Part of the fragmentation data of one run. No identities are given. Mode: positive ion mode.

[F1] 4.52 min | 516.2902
#Product m/z|int
396.328|100.0
397.333|22.2
213.120|12.1
171.113|8.4
180.100|8.0
514.157|8.0

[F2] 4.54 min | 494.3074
#Product m/z|int
414.336|100.0
396.325|55.0
415.341|37.8
397.329|22.3
416.345|6.3
398.334|4.9
251.125|3.6
268.125|3.4
249.105|3.1
363.145|3.0
79.055|2.8

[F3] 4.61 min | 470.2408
#Product m/z|int
345.145|100.0
346.146|16.5
347.104|15.3
200.129|3.6
138.053|3.0
226.112|2.7
327.134|2.7

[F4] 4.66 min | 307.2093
#Product m/z|int
122.096|100.0
182.116|43.3
83.086|10.1
183.118|7.8
164.105|7.2
123.099|7.1
126.091|6.0
119.085|5.2
110.096|4.8
109.084|4.6
136.110|4.5
247.183|4.5
289.152|4.1
108.078|3.9
164.072|3.4
180.098|3.4
241.109|3.3
105.070|3.3
118.061|3.2
121.089|3.2

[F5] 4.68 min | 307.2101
#Product m/z|int
122.096|100.0
182.116|29.3
108.080|11.2
83.086|9.5
136.112|7.8
109.089|7.1
164.105|6.6
123.099|6.1
119.083|5.9
107.073|5.5
247.180|4.9
180.100|4.5
183.119|4.0
121.092|3.2
91.054|2.9
126.090|2.9
110.097|2.1

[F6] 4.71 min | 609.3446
#Product m/z|int
180.101|100.0
303.171|37.6
358.192|11.3
181.103|10.0
357.182|8.9
484.240|6.8
609.339|6.8
124.079|6.5
304.168|5.8
166.087|5.6
288.141|5.0
182.082|4.9
484.281|4.8
486.260|4.8
305.164|4.6
464.205|3.9
182.114|3.6

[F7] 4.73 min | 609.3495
#Product m/z|int
180.102|100.0
303.170|39.0
484.287|13.4
485.283|12.2
359.197|10.5
357.187|9.1
486.254|8.0
255.119|7.9
181.105|7.6
360.212|7.1
134.090|5.7
225.101|5.6
489.056|5.6

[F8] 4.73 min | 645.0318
#Product m/z|int
643.323|100.0
643.276|64.0
303.183|52.2
500.242|44.9
343.158|44.1
433.190|44.1
642.332|41.9

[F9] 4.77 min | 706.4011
#Product m/z|int
581.298|100.0
579.278|84.1
704.408|40.2
563.279|38.1
455.199|34.1
396.200|32.3
704.375|29.4
564.296|24.1
439.189|20.1
598.172|19.8
582.304|19.3
379.177|18.8
627.316|18.3
521.301|16.7
645.012|16.4
580.295|15.6
180.108|15.1

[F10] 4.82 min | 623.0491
#Product m/z|int
540.006|100.0
477.988|42.9
558.017|28.7
393.972|21.8
475.994|19.1
455.988|16.8
415.971|16.8
413.977|11.9
331.954|9.5
541.006|9.0
457.983|7.3
353.955|4.8
125.991|4.4
289.943|4.3
351.961|4.2

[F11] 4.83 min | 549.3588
#Product m/z|int
300.182|100.0
299.175|63.5
425.264|22.6
301.184|19.2
302.188|7.6
229.123|5.9
547.334|5.7
547.376|5.7
297.252|5.6
426.263|5.6
108.999|5.4

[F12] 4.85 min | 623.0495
#Product m/z|int
540.007|100.0
477.990|32.8
558.016|32.0
475.993|21.5
393.969|16.6
455.987|14.4
541.010|12.9
415.971|12.0
413.977|11.0
331.955|7.4
395.964|5.8
478.990|5.5
289.943|5.5
351.961|4.8
125.992|4.1
333.946|3.9
457.991|3.9

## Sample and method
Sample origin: Homo sapiens
Mass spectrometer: maXis
Study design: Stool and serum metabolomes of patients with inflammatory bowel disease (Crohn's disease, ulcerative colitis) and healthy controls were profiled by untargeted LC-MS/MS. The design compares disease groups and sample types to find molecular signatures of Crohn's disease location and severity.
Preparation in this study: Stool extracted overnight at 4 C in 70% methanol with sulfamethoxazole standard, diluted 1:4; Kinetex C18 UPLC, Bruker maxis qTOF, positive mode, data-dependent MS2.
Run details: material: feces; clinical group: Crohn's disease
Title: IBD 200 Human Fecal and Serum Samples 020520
